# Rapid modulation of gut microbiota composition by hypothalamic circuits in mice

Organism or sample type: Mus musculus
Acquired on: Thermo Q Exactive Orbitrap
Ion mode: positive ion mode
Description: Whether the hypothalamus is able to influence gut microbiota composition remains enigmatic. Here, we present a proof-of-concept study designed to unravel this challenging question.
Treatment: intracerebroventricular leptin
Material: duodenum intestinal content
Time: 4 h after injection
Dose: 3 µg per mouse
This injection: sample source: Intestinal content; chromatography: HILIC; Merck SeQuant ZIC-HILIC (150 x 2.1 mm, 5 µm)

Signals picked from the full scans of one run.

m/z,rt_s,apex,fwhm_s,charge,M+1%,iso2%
114.0621,705,2.6e5,26,-,-,-
90.9715,705,1.4e5,16,-,-,-
201.1232,705,9.4e4,38,-,-,-
243.9415,705,9.3e4,19,-,-,-
132.1125,705,8.5e4,22,-,-,-
107.0603,705,6.8e4,35,-,-,-
230.0955,708,1.1e6,13,-,-,-
132.0656,708,9.7e5,29,-,-,-
252.0775,708,5.9e5,13,-,-,-
132.1085,708,2.4e5,29,-,-,-
347.0248,708,1.3e5,13,-,-,-
138.0913,712,1.3e6,45,1,11,-
146.0811,712,1.1e6,83,-,-,-
121.0648,712,7.6e5,29,-,-,-
180.0866,712,5.0e5,35,-,-,-
169.0583,712,4.0e5,13,-,-,-
87.0440,712,2.8e5,64,-,-,-
164.0917,712,2.6e5,54,-,-,-
143.1179,712,2.0e5,35,-,-,-
161.1071,712,1.9e5,29,-,-,-
131.1181,712,1.4e5,51,-,-,-
171.0764,712,1.2e5,13,-,-,-
130.1085,712,1.1e5,61,-,-,-
103.0865,712,9.3e4,598,-,-,-
197.1283,712,8.7e4,35,-,-,-
357.2237,712,7.9e4,13,-,-,-
126.0913,712,7.4e4,87,-,-,-
83.0498,712,5.6e4,16,-,-,-
81.0336,712,4.0e4,25,-,-,-
117.0658,715,1.3e6,13,1,4,-
116.1069,715,4.8e5,83,-,-,-
236.1490,715,3.1e5,16,-,-,-
173.0784,715,1.8e5,122,-,-,-
325.0428,715,1.3e5,16,-,-,-
300.2894,715,1.1e5,38,-,-,-
146.1652,715,1.1e5,54,-,-,-
76.0430,715,9.6e4,19,-,-,-
160.1331,715,8.8e4,80,-,-,-
140.0682,715,8.3e4,25,-,-,-
161.0790,715,7.2e4,64,-,-,-
165.1022,715,5.2e4,35,-,-,-
300.1549,715,4.3e4,19,-,-,-
79.0431,718,1.4e6,22,-,-,-
77.0427,718,1.2e6,25,-,-,-
191.1025,718,9.9e5,13,-,-,-
166.0532,718,6.6e5,10,-,-,-
374.2030,718,4.2e5,10,-,-,-
77.0364,718,2.2e5,35,-,-,-
114.0987,718,1.5e5,32,-,-,-
172.0669,718,1.3e5,10,-,-,-
502.4976,718,1.2e5,61,-,-,-
506.4924,718,9.0e4,77,-,-,-
185.1284,718,8.6e4,54,-,-,-
344.1666,718,7.1e4,22,-,-,-
282.2787,718,6.4e4,96,-,-,-
318.2998,718,5.7e4,61,-,-,-
185.0920,718,5.2e4,29,-,-,-
324.2892,718,3.9e4,74,-,-,-
177.0246,721,1.1e6,13,-,-,-
150.0137,721,9.2e5,13,-,-,-
116.0341,721,2.7e5,13,-,-,-
87.0553,721,2.2e5,13,-,-,-
76.0423,721,1.3e5,19,-,-,-
110.0570,724,1.2e6,13,-,-,-
94.0620,724,1.1e6,19,-,-,-
177.1022,724,9.3e5,64,-,-,-
203.1025,724,8.1e5,13,-,-,-
170.0923,724,6.5e5,35,-,-,-
160.0756,724,5.8e5,67,-,-,-
88.0393,724,4.5e5,71,-,-,-
114.0620,724,3.8e5,38,-,-,-
90.0524,724,3.5e5,22,-,-,-
173.0209,724,2.9e5,13,-,-,-
60.0447,724,2.9e5,64,-,-,-
367.1431,724,2.8e5,13,-,-,-
118.0818,724,2.1e5,19,-,-,-
118.0906,724,2.1e5,26,-,-,-
120.0904,724,1.6e5,13,-,-,-
347.1921,724,1.6e5,16,-,-,-
345.1748,724,1.2e5,29,-,-,-
87.0999,724,1.2e5,13,-,-,-
190.1185,724,1.1e5,13,-,-,-
157.0971,724,1.0e5,77,-,-,-
194.1023,724,9.8e4,22,-,-,-
119.0832,724,8.9e4,29,-,-,-
119.0817,724,8.8e4,19,-,-,-
73.0841,724,7.5e4,45,-,-,-
118.0522,724,6.3e4,54,-,-,-
153.1021,724,5.8e4,71,-,-,-
109.0717,724,5.2e4,125,-,-,-
204.1229,724,4.5e4,42,-,-,-
138.0662,724,4.4e4,84,-,-,-
118.0779,724,4.3e4,26,-,-,-
181.0970,724,4.2e4,38,-,-,-
67.0418,728,5.7e5,48,-,-,-
139.0552,728,5.6e5,13,-,-,-
348.0700,728,4.3e5,48,1,15,-
178.0085,728,3.8e5,13,-,-,-
341.1815,728,2.2e5,19,-,-,-
277.1025,728,2.1e5,13,-,-,-
152.0220,728,1.8e5,58,-,-,-
216.9847,728,1.8e5,13,-,-,-
105.0739,728,1.3e5,58,-,-,-
109.0760,728,1.1e5,74,-,-,-
156.1383,728,8.9e4,103,-,-,-
106.0685,728,8.3e4,106,-,-,-
601.3327,728,8.2e4,16,-,-,-
123.0917,728,7.7e4,87,-,-,-
172.1330,728,7.4e4,32,-,-,-
124.0587,728,6.9e4,96,-,-,-
175.1104,728,6.6e4,32,-,-,-
152.0818,728,6.1e4,90,-,-,-
124.0868,728,5.6e4,77,-,-,-
432.2796,728,5.0e4,77,-,-,-
137.0709,728,4.9e4,87,-,-,-
145.9854,728,4.5e4,29,-,-,-
244.1289,731,5.5e5,13,-,-,-
120.1018,731,3.4e5,35,-,-,-
221.1130,731,3.4e5,16,-,-,-
304.1497,731,1.2e5,13,-,-,-
126.0218,731,9.1e4,29,-,-,-
349.1711,731,8.7e4,19,-,-,-
183.1127,731,6.0e4,64,-,-,-
438.2336,731,5.2e4,16,-,-,-
99.0553,731,4.1e4,48,-,-,-
476.3054,731,4.0e4,26,-,-,-
434.1871,734,2.8e5,13,-,-,-
527.1579,734,2.0e5,29,-,-,-
114.0996,734,1.2e5,26,-,-,-
179.1034,734,1.0e5,39,-,-,-
363.1872,734,8.6e4,16,-,-,-
387.2960,734,8.5e4,22,-,-,-
327.1657,734,7.9e4,26,-,-,-
347.1554,734,7.8e4,10,-,-,-
90.0783,734,7.3e4,16,-,-,-
84.0663,734,6.0e4,38,-,-,-
95.0636,734,5.5e4,35,-,-,-
420.2077,734,4.8e4,22,-,-,-
80.9479,734,4.7e4,22,-,-,-
441.3400,734,3.4e4,48,-,-,-
91.0583,737,8.6e5,51,-,-,-
218.1133,737,6.3e5,13,-,-,-
504.2813,737,2.0e5,22,-,-,-
83.0405,737,1.9e5,67,-,-,-
83.0811,737,1.4e5,26,-,-,-
171.0957,737,5.8e4,22,-,-,-
782.5670,737,5.6e4,68,-,-,-
90.0602,737,5.1e4,42,-,-,-
93.0650,737,4.5e4,22,-,-,-
204.0978,740,6.2e5,13,-,-,-
319.1608,740,4.7e5,13,-,-,-
249.1076,740,2.5e5,16,-,-,-
437.1333,744,2.9e5,16,-,-,-
148.0426,744,2.5e5,16,-,-,-
141.9581,744,4.8e4,22,-,-,-
205.0818,747,2.5e5,26,-,-,-
144.1019,747,2.4e5,51,-,-,-
231.1700,747,1.6e5,23,-,-,-
173.0920,747,1.5e5,51,-,-,-
160.0967,747,1.1e5,19,-,-,-
190.1073,747,1.0e5,19,-,-,-
135.0915,747,9.0e4,90,-,-,-
206.1174,747,8.5e4,19,-,-,-
128.1432,747,7.1e4,16,-,-,-
117.0676,747,7.0e4,42,-,-,-
107.0492,747,6.8e4,16,-,-,-
103.0542,747,6.6e4,90,-,-,-
205.1181,747,6.0e4,13,-,-,-
126.1277,747,5.8e4,64,-,-,-
213.1233,747,5.6e4,35,-,-,-
154.0585,747,5.1e4,52,-,-,-
149.0596,747,5.0e4,35,-,-,-
209.0920,747,3.6e4,58,-,-,-
121.0760,750,2.3e5,13,-,-,-
75.0571,750,2.0e5,19,-,-,-
435.2711,750,1.6e5,16,-,-,-
430.3020,750,1.5e5,13,-,-,-
306.1291,750,1.2e5,16,-,-,-
230.1131,750,1.2e5,10,-,-,-
123.0996,750,1.1e5,58,-,-,-
75.0553,750,9.7e4,87,-,-,-
533.3252,750,9.3e4,64,-,-,-
229.1180,750,8.7e4,29,-,-,-
166.0936,750,8.7e4,61,-,-,-
360.1871,750,8.6e4,16,-,-,-
155.0814,750,7.7e4,96,-,-,-
151.0865,750,5.8e4,87,-,-,-
147.0844,750,5.0e4,48,-,-,-
472.3485,750,4.8e4,16,-,-,-
147.1153,750,4.6e4,77,-,-,-
137.1072,750,4.4e4,26,-,-,-
122.0600,750,4.2e4,32,-,-,-
182.1539,750,3.4e4,35,-,-,-
100.0756,753,1.5e6,51,-,-,-
640.4389,753,9.6e5,13,1,42,-
88.0757,753,9.2e5,96,1,5,-
114.0695,753,5.0e5,23,-,-,-
247.1649,753,3.1e5,19,-,-,-
204.0866,753,1.6e5,16,-,-,-
139.0864,753,1.6e5,74,-,-,-
333.1398,753,1.5e5,10,-,-,-
529.3705,753,1.2e5,10,-,-,-
89.0708,753,1.2e5,32,-,-,-
97.0760,753,1.0e5,54,-,-,-
336.1647,753,9.8e4,13,-,-,-
142.1168,753,8.0e4,241,-,-,-
102.0662,753,7.8e4,161,-,-,-
302.0629,753,7.7e4,29,-,-,-
388.2533,753,7.3e4,77,-,-,-
131.1203,753,6.9e4,45,-,-,-
144.1383,753,5.8e4,125,-,-,-
185.0920,753,5.7e4,16,-,-,-
186.0759,753,5.6e4,23,-,-,-
167.0832,753,5.0e4,26,-,-,-
426.3206,753,4.8e4,71,-,-,-
228.1956,753,4.5e4,68,-,-,-
191.1025,753,4.0e4,16,-,-,-
123.0552,756,1.1e6,39,-,-,-
401.2866,756,9.4e5,13,1,17,-
113.0709,756,2.5e5,26,-,-,-
146.1175,756,9.7e4,797,-,-,-
306.2787,756,7.2e4,100,-,-,-
100.0393,756,5.2e4,244,-,-,-
195.1128,756,4.6e4,52,-,-,-
233.1497,756,4.4e4,19,-,-,-
188.1392,756,4.2e4,29,-,-,-
115.0502,756,3.9e4,42,-,-,-
357.3552,760,5.4e4,93,-,-,-
198.0525,763,6.3e5,10,-,-,-
114.0623,763,4.8e5,58,-,-,-
114.0628,763,4.7e5,39,-,-,-
129.1022,763,4.1e5,19,-,-,-
264.0968,763,2.0e5,10,-,-,-
510.3030,763,1.2e5,16,-,-,-
305.1452,763,8.0e4,26,-,-,-
415.2908,763,7.2e4,16,-,-,-
83.0515,763,5.7e4,74,-,-,-
469.2761,763,3.9e4,19,-,-,-
256.1751,763,3.6e4,45,-,-,-
100.0757,766,1.6e6,35,-,-,-
146.0923,766,9.8e5,13,-,-,-
498.3396,766,9.7e5,13,1,29,-
122.0812,766,6.4e5,13,-,-,-
249.6732,766,5.7e5,13,-,-,-
248.1238,766,4.9e5,13,-,-,-
83.0582,766,4.7e5,29,-,-,-
453.2817,766,4.5e5,13,-,-,-
610.3553,766,3.6e5,13,-,-,-
129.0658,766,3.1e5,23,-,-,-
128.0818,766,1.7e5,48,-,-,-
407.2649,766,1.6e5,16,-,-,-
470.3333,766,1.4e5,16,-,-,-
252.1438,766,1.0e5,29,-,-,-
130.1086,766,9.5e4,45,-,-,-
319.1609,766,7.5e4,13,-,-,-
518.3089,766,7.4e4,32,-,-,-
786.5985,766,6.9e4,84,1,51,-
107.0604,766,5.8e4,103,-,-,-
152.1070,766,4.2e4,90,-,-,-
234.1082,769,4.5e5,13,-,-,-
276.1187,769,4.1e5,10,-,-,-
113.1073,769,1.5e5,19,-,-,-
451.2654,769,1.1e5,13,-,-,-
758.5684,769,1.0e5,161,-,-,-
202.1185,769,4.3e4,186,-,-,-
137.0458,773,1.4e6,29,-,-,-
522.2027,773,1.1e6,13,-,-,-
148.0968,773,2.9e5,16,-,-,-
372.1874,773,1.8e5,19,-,-,-
132.0971,773,1.4e5,58,-,-,-
152.0704,773,1.3e5,119,-,-,-
386.1851,773,7.8e4,16,-,-,-
191.0662,773,6.6e4,29,-,-,-
166.0789,773,6.1e4,61,-,-,-
177.0870,776,6.7e5,13,-,-,-
262.1031,776,6.0e4,16,-,-,-
145.9854,776,5.3e4,42,-,-,-
384.1871,776,4.2e4,16,-,-,-
218.1134,779,1.3e6,13,-,-,-
207.0975,779,1.0e6,19,1,8,-
240.0953,779,6.8e5,13,-,-,-
72.0809,779,6.2e5,29,1,5,-
166.0936,779,5.8e4,23,-,-,-
335.1556,779,5.1e4,19,-,-,-
141.9582,779,4.6e4,32,-,-,-
172.1331,779,4.1e4,26,-,-,-
80.9479,779,3.8e4,29,-,-,-
133.0607,782,1.4e6,13,-,-,-
266.1595,782,1.3e6,13,1,12,-
373.2806,782,4.8e5,35,1,19,-
350.7335,782,4.4e5,13,-,-,-
169.0971,782,3.4e5,39,-,-,-
700.4599,782,3.2e5,10,-,-,-
517.7749,782,2.2e5,13,-,-,-
358.2080,782,2.0e5,13,-,-,-
421.2552,782,1.6e5,13,-,-,-
107.9669,782,1.6e5,29,-,-,-
343.2085,782,1.6e5,13,-,-,-
278.1343,782,1.5e5,13,-,-,-
358.2696,782,6.7e4,19,-,-,-
300.2012,782,4.7e4,84,-,-,-
150.1278,782,3.3e4,58,-,-,-
174.1277,782,3.3e4,29,-,-,-
103.9553,782,3.3e4,23,-,-,-
235.0923,785,1.3e5,19,-,-,-
415.1928,785,9.9e4,16,-,-,-
81.0480,785,6.3e4,48,-,-,-
414.1980,785,5.6e4,13,-,-,-
123.0552,789,9.6e5,42,-,-,-
115.0632,789,9.2e5,286,-,-,-
86.0962,789,4.0e5,23,-,-,-
114.0716,789,2.9e5,187,-,-,-
439.2660,789,1.6e5,26,-,-,-
612.2735,789,1.6e5,13,-,-,-
148.9934,789,9.5e4,29,-,-,-
365.1664,789,8.3e4,13,-,-,-
74.0713,789,8.1e4,81,-,-,-
158.9640,789,7.1e4,29,-,-,-
444.3177,789,6.2e4,29,-,-,-
206.1022,789,5.4e4,13,-,-,-
114.0755,789,5.3e4,58,-,-,-
610.5392,789,4.5e4,23,-,-,-
183.9886,789,3.6e4,32,-,-,-
227.1249,792,1.1e6,45,1,8,-
141.1134,792,9.4e5,13,-,-,-
248.1238,792,6.9e5,13,-,-,-
204.0978,792,3.6e5,16,-,-,-
270.1058,792,2.3e5,13,-,-,-
430.3019,792,2.0e5,16,-,-,-
224.1128,792,1.2e5,26,-,-,-
368.2290,792,1.0e5,26,-,-,-
282.1184,792,8.7e4,13,-,-,-
142.9480,792,6.9e4,19,-,-,-
78.0459,792,6.9e4,68,-,-,-
156.0768,792,5.7e4,77,-,-,-
634.5392,792,4.0e4,39,-,-,-
168.0930,792,3.6e4,26,-,-,-
400.2299,795,5.9e4,13,-,-,-
138.9953,795,4.8e4,74,-,-,-
123.9408,795,4.5e4,26,-,-,-
100.0757,798,1.6e6,13,-,-,-
114.0622,798,6.2e5,51,-,-,-
601.3343,798,1.8e5,23,-,-,-
105.0660,798,1.6e5,13,-,-,-
114.0728,798,1.5e5,61,-,-,-
375.2234,798,9.6e4,13,-,-,-
110.0712,798,8.5e4,16,-,-,-
484.3241,798,7.0e4,32,-,-,-
319.1245,798,6.7e4,16,-,-,-
186.9809,798,5.6e4,52,-,-,-
187.1441,798,4.6e4,13,-,-,-
83.0628,805,5.8e5,29,-,-,-
258.0754,805,1.7e5,13,-,-,-
78.0456,805,4.0e4,22,-,-,-
124.9991,808,1.6e6,13,-,-,-
259.1076,808,1.6e6,16,-,-,-
184.0732,808,1.4e6,16,-,-,-
64.5264,808,1.2e6,16,-,-,-
104.1070,808,9.9e5,16,1,5,-
553.1684,808,4.3e5,13,-,-,-
83.0803,808,2.5e5,29,-,-,-
83.0397,808,2.1e5,19,-,-,-
221.0181,808,1.6e5,16,-,-,-
591.3489,808,6.5e4,13,-,-,-
83.0678,808,6.0e4,39,-,-,-
759.5702,808,5.6e4,138,-,-,-
110.0545,808,5.2e4,93,-,-,-
83.0483,808,4.4e4,26,-,-,-
137.0457,811,1.3e6,16,-,-,-
67.0418,811,5.6e5,94,-,-,-
308.0902,811,5.2e5,16,-,-,-
371.1684,811,5.1e5,16,-,-,-
258.1322,811,3.9e5,16,-,-,-
387.2963,811,3.1e5,16,-,-,-
60.0810,811,2.7e5,68,-,-,-
131.0814,811,2.6e5,16,-,-,-
114.0994,811,1.9e5,170,-,-,-
173.1285,811,8.3e4,16,-,-,-
96.0574,811,6.2e4,260,-,-,-
86.0236,811,6.2e4,276,-,-,-
105.0445,811,4.7e4,19,-,-,-
204.1231,811,4.6e4,58,-,-,-
127.1228,811,3.6e4,68,-,-,-
266.1595,814,1.2e6,13,-,-,-
382.2259,814,4.8e5,16,-,-,-
86.0712,814,4.5e5,68,-,-,-
515.3548,814,3.5e5,13,-,-,-
83.0811,814,2.3e5,74,-,-,-
258.1803,814,1.1e5,16,-,-,-
358.0349,814,1.1e5,16,-,-,-
163.0712,818,6.0e5,13,-,-,-
108.0682,818,4.7e5,254,-,-,-
138.1025,818,4.6e5,16,-,-,-
264.1185,818,1.2e5,26,-,-,-
532.3183,818,1.2e5,26,2,75,-
114.0740,818,1.1e5,87,-,-,-
103.9552,818,4.1e4,148,-,-,-
83.0704,818,3.8e4,36,-,-,-
132.0768,821,1.5e6,65,1,4,-
275.1346,821,1.4e6,10,-,-,-
